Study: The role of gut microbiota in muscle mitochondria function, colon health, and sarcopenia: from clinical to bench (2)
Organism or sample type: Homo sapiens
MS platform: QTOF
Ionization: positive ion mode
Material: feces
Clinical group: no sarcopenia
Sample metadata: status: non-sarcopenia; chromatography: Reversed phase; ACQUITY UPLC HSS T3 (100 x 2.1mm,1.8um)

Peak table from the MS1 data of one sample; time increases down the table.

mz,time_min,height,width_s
255.2,4.90,2.9e2,4
367.2,4.91,4.9e2,5
156.0,4.91,3.6e2,6
351.2,4.92,1.5e3,3
373.2,4.92,5.9e2,2
647.3,4.92,3.6e2,3
333.2,4.92,8.6e2,3
387.2,4.92,6.7e2,2
108.0,4.92,3.3e2,6
138.1,4.95,6.2e2,4
376.1,4.96,1.1e3,4
170.0,4.96,1.0e3,5
110.1,4.97,7.9e2,4
108.0,4.97,7.0e2,4
591.3,4.98,9.6e2,7
264.2,4.98,5.6e2,4
448.3,4.99,1.0e3,8
416.4,4.99,3.2e2,2
473.3,5.02,1.2e3,2
408.1,5.02,2.6e2,5
656.4,5.02,8.7e2,10
186.1,5.03,4.6e2,72
321.2,5.03,3.1e2,4
211.2,5.04,4.5e2,10
239.1,5.04,3.3e2,3
227.2,5.04,3.3e2,7
279.2,5.05,4.7e2,11
265.1,5.05,4.4e2,35
199.1,5.05,3.4e2,3
237.1,5.06,5.6e2,26
255.2,5.06,4.1e2,7
347.2,5.06,4.0e2,11
293.1,5.06,2.5e2,3
213.1,5.07,5.3e2,23
113.1,5.07,4.1e2,10
281.2,5.07,3.5e2,4
307.2,5.07,5.5e2,3
81.1,5.07,4.4e2,2
221.1,5.07,3.8e2,8
325.2,5.07,3.7e2,7
381.3,5.08,1.2e3,2
251.2,5.08,4.9e2,15
233.0,5.08,4.8e2,3
601.3,5.08,3.4e2,2
193.1,5.08,3.3e2,6
99.0,5.08,3.1e2,8
225.1,5.09,6.0e2,13
235.1,5.09,5.7e2,56
267.2,5.09,4.9e2,69
281.2,5.09,3.5e2,5
100.0,5.09,3.3e2,12
351.2,5.09,2.9e2,3
95.1,5.10,3.9e2,5
251.1,5.10,3.2e2,9
297.2,5.10,3.1e2,7
277.1,5.10,2.8e2,4
426.3,5.11,4.5e2,4
94.0,5.11,4.0e2,67
309.2,5.12,6.3e2,7
196.1,5.12,4.8e2,3
342.2,5.12,4.4e2,57
375.2,5.12,3.9e2,2
239.2,5.12,3.3e2,4
253.1,5.12,4.6e2,39
187.1,5.12,3.6e2,16
349.2,5.13,4.6e2,14
162.0,5.14,1.5e3,3
306.1,5.14,1.4e3,3
98.1,5.14,9.1e2,3
635.2,5.14,8.6e2,2
114.1,5.14,7.4e2,3
345.1,5.14,7.4e2,2
384.1,5.14,5.6e2,3
146.1,5.14,4.4e2,2
321.2,5.14,3.7e2,2
163.1,5.15,1.1e3,50
446.3,5.15,8.0e2,7
133.0,5.15,4.5e2,3
259.1,5.16,1.2e3,3
261.1,5.16,3.5e2,10
452.2,5.16,3.5e2,4
108.0,5.16,3.3e2,7
401.3,5.16,3.0e2,2
181.0,5.17,1.5e3,32
419.4,5.17,5.8e2,3
609.4,5.17,4.5e2,3
81.0,5.17,2.8e2,5
301.2,5.18,9.1e2,4
211.1,5.21,3.5e2,10
430.3,5.22,8.4e2,4
315.1,5.22,4.4e2,4
281.2,5.23,3.5e2,7
95.1,5.23,3.3e2,2
269.1,5.24,2.6e2,5
339.0,5.25,4.5e2,29
181.1,5.25,4.2e2,4
432.3,5.26,1.5e3,3
113.1,5.26,3.2e2,7
251.2,5.26,4.5e2,5
325.2,5.26,3.7e2,6
263.0,5.27,5.1e2,34
431.1,5.28,9.3e2,5
105.0,5.28,4.9e2,42
206.0,5.28,4.6e2,2
95.1,5.28,3.7e2,3
428.3,5.28,3.3e2,2
377.1,5.29,8.1e2,3
307.2,5.30,5.4e2,9
377.3,5.30,4.1e2,4
167.1,5.30,2.4e2,2
309.2,5.31,6.0e2,6
81.1,5.32,4.6e2,6
357.2,5.33,9.4e2,3
200.2,5.33,5.5e2,12
232.1,5.33,4.1e2,2
405.2,5.33,3.0e2,2
383.2,5.33,2.5e2,2
189.0,5.34,1.7e3,3
271.0,5.34,8.3e2,4
361.1,5.34,8.2e2,2
307.2,5.34,5.8e2,3
347.1,5.34,5.1e2,13
351.2,5.34,2.9e2,6
249.0,5.35,5.9e2,4
230.0,5.35,5.8e2,3
281.2,5.35,3.4e2,5
498.3,5.36,1.5e3,3
571.3,5.36,1.1e3,3
463.3,5.36,6.8e2,2
519.2,5.36,5.5e2,2
222.1,5.36,4.0e2,6
295.2,5.36,3.6e2,28
241.1,5.37,1.7e3,3
547.3,5.37,3.3e2,5
95.1,5.38,4.6e2,14
309.2,5.39,7.0e2,2
269.2,5.39,2.9e2,2
307.2,5.40,5.5e2,2
81.1,5.40,4.4e2,7
216.2,5.41,7.2e2,3
367.2,5.41,6.5e2,7
383.2,5.41,3.0e2,2
225.2,5.41,2.7e2,3
211.2,5.41,3.5e2,6
251.2,5.42,5.8e2,19
83.0,5.43,3.5e2,27
472.3,5.44,8.2e2,4
281.2,5.45,3.7e2,5
307.2,5.46,6.1e2,9
95.1,5.46,3.8e2,5
267.2,5.46,6.6e2,36
107.1,5.46,5.5e2,39
255.2,5.46,3.4e2,5
113.1,5.46,3.0e2,7
614.3,5.47,9.5e2,3
334.3,5.47,7.9e2,4
309.2,5.47,6.6e2,11
360.2,5.47,4.7e2,72
579.4,5.48,7.4e2,4
213.1,5.48,4.4e2,32
108.0,5.48,4.2e2,22
81.1,5.48,3.9e2,6
341.2,5.51,2.4e2,4
265.2,5.51,8.2e2,20
383.2,5.51,3.8e2,5
395.3,5.53,1.6e3,4
225.2,5.53,3.5e2,5
581.4,5.54,5.7e2,3
279.2,5.54,5.2e2,20
347.2,5.55,4.6e2,58
207.2,5.55,3.0e2,4
100.0,5.56,3.2e2,16
321.2,5.56,3.1e2,4
379.3,5.56,1.5e3,3
377.2,5.56,4.0e2,3
95.1,5.56,2.9e2,2
159.0,5.57,5.5e2,35
432.3,5.57,3.4e2,5
300.2,5.58,1.8e3,3
251.1,5.58,6.1e2,4
475.3,5.58,5.5e2,4
211.1,5.59,7.7e2,4
86.1,5.59,4.7e2,2
241.1,5.59,4.5e2,7
435.3,5.59,3.0e2,2
103.0,5.59,2.6e2,3
720.3,5.60,5.0e2,4
337.2,5.61,4.1e2,3
95.1,5.61,3.3e2,4
463.4,5.62,6.0e2,4
383.2,5.62,2.7e2,2
239.2,5.63,5.1e2,42
111.0,5.63,4.4e2,3
427.3,5.64,1.3e3,5
130.0,5.64,1.1e3,3
295.2,5.64,5.0e2,13
93.1,5.64,4.7e2,2
247.2,5.64,3.7e2,6
100.0,5.64,3.3e2,8
257.0,5.65,1.8e3,136
